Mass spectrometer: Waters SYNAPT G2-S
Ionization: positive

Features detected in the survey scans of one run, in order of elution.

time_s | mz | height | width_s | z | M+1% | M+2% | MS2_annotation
932 | 756.5496 | 3.6e5 | 21 | 1 | 43 | 10 | C42H78NO8P [M+H]+
932 | 583.3213 | 3.3e5 | 12 | 1 | 27 | 5 | C27H52O11P+
932 | 565.3107 | 3.2e5 | 12 | 1 | 27 | 5 |
932 | 802.5312 | 3.0e5 | 21 | 1 | 44 | - | C44H78NNaO8P+
932 | 645.2955 | 2.6e5 | 18 | 1 | 27 | - |
932 | 818.5051 | 2.6e5 | 18 | 1 | 46 | 21 |
932 | 639.2869 | 1.7e5 | 18 | 1 | 28 | 13 |
932 | 661.2688 | 9.8e4 | 18 | - | - | - |
932 | 730.5338 | 8.8e4 | 21 | 1 | 43 | 11 | C40H77NO8P+
932 | 595.2822 | 7.6e4 | 18 | 1 | 28 | 7 |
932 | 536.1625 | 7.2e4 | 18 | 1 | 49 | 32 |
932 | 621.2981 | 5.7e4 | 21 | 1 | 28 | - |
932 | 752.5155 | 3.0e4 | 21 | 1 | 49 | - |
932 | 281.0501 | 2.8e4 | 81 | 1 | 26 | 16 |
932 | 768.4899 | 2.7e4 | 21 | 1 | 66 | - |
932 | 643.2809 | 2.7e4 | 21 | 1 | 33 | - |
932 | 443.2511 | 2.4e4 | 12 | - | - | - |
932 | 563.2953 | 2.3e4 | 25 | 1 | 34 | - |
932 | 617.2640 | 2.0e4 | 21 | - | - | - |
932 | 611.2535 | 1.6e4 | 30 | - | - | - |
932 | 503.1049 | 1.4e4 | 18 | 1 | 47 | - |
936 | 778.5312 | 1.3e5 | 21 | 1 | 44 | - |
936 | 794.5052 | 1.2e5 | 16 | 1 | 43 | 18 |
936 | 313.2727 | 1.1e5 | 21 | 1 | 19 | 2 |
936 | 537.2797 | 4.6e4 | 21 | 1 | 31 | - |
936 | 555.2896 | 4.0e4 | 21 | 1 | 28 | - |
936 | 524.3680 | 3.8e4 | 21 | 1 | 29 | - |
936 | 548.2928 | 3.5e4 | 17 | - | - | - |
936 | 581.3052 | 2.5e4 | 25 | 1 | 33 | - |
936 | 603.2892 | 2.0e4 | 21 | 1 | 31 | - |
936 | 520.2624 | 2.0e4 | 21 | - | - | - |
936 | 421.2695 | 1.8e4 | 16 | 1 | 25 | - |
936 | 605.3038 | 1.7e4 | 21 | 1 | 33 | - |
936 | 546.3509 | 1.5e4 | 16 | 1 | 32 | - |
941 | 526.3112 | 6.5e4 | 17 | 1 | 25 | - |
941 | 657.2503 | 6.1e4 | 14 | - | - | - |
941 | 659.2488 | 2.9e4 | 17 | - | - | - |
941 | 508.3005 | 2.9e4 | 14 | 1 | 27 | - |
941 | 498.2803 | 2.5e4 | 21 | 1 | 25 | - | C22H45NO9P+
941 | 480.2701 | 1.5e4 | 21 | - | - | - |
944 | 214.9169 | 4.0e4 | 12 | - | - | - |
949 | 839.4546 | 2.4e4 | 17 | - | - | - |
949 | 839.6547 | 2.2e4 | 17 | - | - | - |
949 | 839.2530 | 1.9e4 | 25 | - | - | - |
949 | 839.8545 | 1.6e4 | 17 | - | - | - |
962 | 705.1312 | 1.4e4 | 21 | - | - | - |
965 | 808.8419 | 2.6e4 | 25 | - | - | - |
965 | 808.8938 | 2.5e4 | 25 | - | - | - |
965 | 808.9430 | 2.5e4 | 25 | - | - | - |
965 | 808.6418 | 2.1e4 | 17 | - | - | - |
965 | 814.4069 | 2.0e4 | 21 | - | - | - |
965 | 808.9895 | 1.9e4 | 12 | - | - | - |
965 | 770.3741 | 1.7e4 | 21 | - | - | - |
965 | 770.2294 | 1.3e4 | 21 | 3 | 83 | - |
970 | 808.7438 | 3.3e4 | 21 | - | - | - |
970 | 808.7926 | 2.9e4 | 21 | - | - | - |
970 | 808.6922 | 2.7e4 | 21 | - | - | - |
970 | 770.2779 | 1.7e4 | 21 | - | - | - |
